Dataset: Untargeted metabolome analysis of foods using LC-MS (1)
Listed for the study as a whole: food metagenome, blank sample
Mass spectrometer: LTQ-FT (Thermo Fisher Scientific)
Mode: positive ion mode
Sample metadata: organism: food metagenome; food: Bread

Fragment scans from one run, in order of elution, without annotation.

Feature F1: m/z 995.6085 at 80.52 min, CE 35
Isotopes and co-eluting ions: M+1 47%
peaks = [(979.4222,20),(936.2698,41),(875.2180,9),(621.1727,7),(583.4183,11),(532.4764,18),(520.3524,13),(519.4176,12),(518.4075,100),(516.4049,8),(501.4931,3),(500.3951,31),(494.4737,5),(480.3763,70),(462.3188,5),(454.2531,4),(408.8333,28)]

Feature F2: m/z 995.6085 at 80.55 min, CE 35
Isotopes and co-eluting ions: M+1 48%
peaks = [(936.2787,2),(583.2148,1),(519.4447,100),(518.3255,96),(501.5780,6),(500.3388,19),(480.4157,6),(462.4784,2)]

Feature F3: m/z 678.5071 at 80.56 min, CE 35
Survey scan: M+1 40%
peaks = [(660.7454,8),(660.0389,38),(659.0704,20),(646.7431,22),(635.0472,37),(537.2441,55),(533.3389,21),(518.5657,10),(516.5834,8),(496.4104,56),(478.7379,16),(478.0901,40),(468.2560,24),(460.0917,8),(422.3792,100),(350.3192,28),(348.9438,38),(347.4119,14)]

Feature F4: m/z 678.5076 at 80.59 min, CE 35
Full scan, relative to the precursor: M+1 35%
peaks = [(661.7372,11),(660.6870,100),(632.8250,23),(496.1954,38),(450.3282,84),(348.2961,92)]

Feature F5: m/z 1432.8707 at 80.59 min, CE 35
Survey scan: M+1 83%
peaks = [(1204.0717,76),(1002.8037,100)]

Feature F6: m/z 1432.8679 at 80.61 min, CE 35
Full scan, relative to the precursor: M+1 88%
peaks = [(1414.0259,30),(1152.6996,100)]

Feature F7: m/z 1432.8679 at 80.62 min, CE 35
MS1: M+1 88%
peaks = [(1068.2386,100)]

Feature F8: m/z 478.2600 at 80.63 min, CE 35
peaks = [(460.1952,100),(417.1388,5),(337.3103,54),(263.3284,3)]

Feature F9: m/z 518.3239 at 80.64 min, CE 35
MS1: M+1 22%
peaks = [(501.4006,30),(500.3951,100),(184.0112,17)]

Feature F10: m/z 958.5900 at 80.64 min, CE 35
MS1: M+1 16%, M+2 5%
peaks = [(949.5909,1),(940.7737,5),(929.4854,3),(804.5535,5),(773.0244,2),(733.1169,2),(481.1755,36),(480.1557,74),(479.2274,100),(478.1030,52),(462.7108,8),(461.9262,2),(461.2580,5),(460.1452,6),(339.1780,5),(338.2343,3)]

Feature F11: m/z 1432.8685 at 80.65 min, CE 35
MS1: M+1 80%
peaks = [(1195.8436,100),(873.2646,26),(526.3298,50)]

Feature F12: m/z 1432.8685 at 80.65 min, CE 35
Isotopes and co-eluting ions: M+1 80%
peaks = [(1081.4641,100)]
